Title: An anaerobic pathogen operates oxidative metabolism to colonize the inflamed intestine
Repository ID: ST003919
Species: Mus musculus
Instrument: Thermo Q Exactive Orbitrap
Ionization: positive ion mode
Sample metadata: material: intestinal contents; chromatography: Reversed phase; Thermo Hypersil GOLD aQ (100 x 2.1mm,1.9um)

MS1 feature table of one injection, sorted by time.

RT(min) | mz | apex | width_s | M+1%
1.65 | 295.1689 | 1.0e6 | 2 | 28
1.65 | 239.1027 | 7.8e5 | 3 | 14
1.66 | 178.0898 | 8.0e6 | 3 | 7
1.66 | 206.0847 | 1.6e6 | 3 | 10
1.66 | 503.2824 | 1.1e6 | 3 | 24
1.66 | 232.1293 | 3.7e6 | 3 | 9
1.66 | 247.1289 | 3.2e6 | 3 | 13
1.66 | 252.1449 | 1.9e6 | 2 | 23
1.66 | 253.1183 | 1.7e6 | 3 | 13
1.66 | 196.0970 | 1.3e6 | 3 | 13
1.67 | 173.1160 | 9.1e5 | 2 | 16
1.67 | 246.1449 | 4.6e6 | 3 | 11
1.67 | 266.1863 | 2.1e6 | 3 | 18
1.67 | 345.2244 | 1.0e6 | 2 | 18
1.67 | 256.0849 | 8.3e5 | 3 | -
1.67 | 90.0553 | 8.3e5 | 3 | -
1.67 | 290.1710 | 7.7e5 | 5 | -
1.68 | 232.0453 | 1.6e6 | 3 | 8
1.68 | 198.0874 | 1.1e6 | 3 | 9
1.68 | 386.6588 | 9.2e5 | 3 | 32
1.68 | 132.1020 | 6.5e6 | 1 | -
1.68 | 180.1364 | 3.3e6 | 2 | 19
1.68 | 230.6420 | 8.4e5 | 3 | 16
1.69 | 147.6125 | 2.3e6 | 2 | -
1.69 | 183.1130 | 8.4e5 | 3 | 22
1.69 | 86.0968 | 5.6e6 | 1 | -
1.69 | 294.2177 | 5.3e6 | 3 | 16
1.69 | 139.0993 | 1.4e6 | 3 | -
1.70 | 233.1497 | 8.0e6 | 3 | 11
1.70 | 331.1848 | 9.9e5 | 2 | 34
1.71 | 276.1554 | 1.2e6 | 3 | 13
1.71 | 137.0459 | 4.7e6 | 3 | 6
1.72 | 194.1395 | 1.5e6 | 3 | 24
1.72 | 344.6904 | 2.1e6 | 3 | 35
1.72 | 387.2713 | 8.9e5 | 3 | 23
1.73 | 212.1156 | 1.2e6 | 2 | 19
1.73 | 193.1085 | 7.5e5 | 3 | -
1.74 | 254.1611 | 2.1e6 | 3 | 15
1.74 | 371.2288 | 1.8e6 | 5 | 20
1.74 | 198.0762 | 9.7e5 | 4 | 13
1.74 | 317.1819 | 9.3e5 | 4 | -
1.75 | 184.0605 | 2.9e6 | 1 | -
1.75 | 237.0904 | 1.2e6 | 3 | 10
1.75 | 313.1505 | 9.2e5 | 3 | 19
1.75 | 113.9637 | 8.3e5 | 66 | -
1.75 | 175.1078 | 8.0e6 | 3 | 7
1.75 | 180.1364 | 3.5e6 | 3 | 20
1.75 | 200.1030 | 1.6e6 | 3 | 10
1.75 | 403.2299 | 7.9e5 | 3 | 21
1.75 | 359.2651 | 1.6e6 | 3 | 19
1.75 | 288.2029 | 1.5e6 | 3 | 14
1.76 | 620.2032 | 1.6e6 | 4 | 25
1.76 | 625.1586 | 1.3e6 | 4 | 24
1.77 | 184.0606 | 4.2e6 | 2 | 8
1.77 | 229.1185 | 2.9e6 | 4 | 10
1.77 | 127.0502 | 2.1e6 | 3 | 7
1.77 | 299.0819 | 1.3e6 | 3 | 20
1.77 | 247.1289 | 3.8e6 | 1 | -
1.77 | 264.1012 | 9.7e5 | 3 | -
1.78 | 261.1446 | 3.8e6 | 3 | 13
1.78 | 253.0819 | 2.5e6 | 3 | 12
1.78 | 233.1133 | 1.6e6 | 3 | 11
1.78 | 140.0343 | 1.3e6 | 4 | 6
1.78 | 276.1442 | 1.1e6 | 3 | 16
1.78 | 160.0969 | 5.0e6 | 3 | 8
1.78 | 247.1289 | 4.2e6 | 1 | 11
1.79 | 284.1241 | 1.3e6 | 4 | 13
1.79 | 190.1075 | 1.6e6 | 4 | -
1.79 | 260.1606 | 1.5e6 | 3 | 13
1.80 | 140.0819 | 3.7e6 | 1 | -
1.80 | 285.0830 | 1.4e6 | 3 | 12
1.80 | 244.2021 | 1.3e6 | 4 | 14
1.82 | 234.0874 | 1.9e6 | 3 | 12
1.82 | 230.6295 | 1.1e6 | 3 | 17
1.82 | 140.0819 | 5.6e6 | 1 | 6
1.82 | 238.1474 | 1.2e6 | 3 | 19
1.82 | 273.1444 | 1.0e6 | 4 | 16
1.83 | 217.1548 | 2.7e6 | 4 | 10
1.83 | 283.1401 | 2.6e6 | 3 | 12
1.83 | 475.2875 | 9.3e5 | 3 | 21
1.83 | 342.1659 | 2.0e6 | 3 | 15
1.84 | 146.0813 | 1.8e6 | 3 | 7
1.84 | 169.0609 | 1.5e6 | 2 | 8
1.85 | 260.1969 | 3.3e6 | 3 | 13
1.85 | 294.2176 | 1.9e6 | 3 | 17
1.85 | 278.1169 | 8.5e5 | 3 | 13
1.85 | 220.1180 | 7.4e5 | 3 | -
1.86 | 207.0799 | 1.5e6 | 3 | 9
1.86 | 188.0918 | 1.7e6 | 3 | 10
1.86 | 294.1546 | 1.3e6 | 6 | -
1.87 | 377.8548 | 7.6e5 | 3 | 71
1.87 | 212.1030 | 4.1e6 | 3 | -
1.89 | 271.1288 | 9.0e5 | 3 | 17
1.89 | 494.2101 | 7.7e6 | 3 | 21
1.89 | 307.1322 | 9.5e5 | 3 | 14
1.90 | 345.1808 | 8.0e5 | 3 | 24
1.90 | 228.0503 | 2.8e6 | 4 | 11
1.90 | 221.0955 | 2.1e6 | 4 | 11
1.90 | 237.0870 | 1.0e6 | 3 | 16
1.90 | 233.1132 | 1.0e6 | 3 | 12
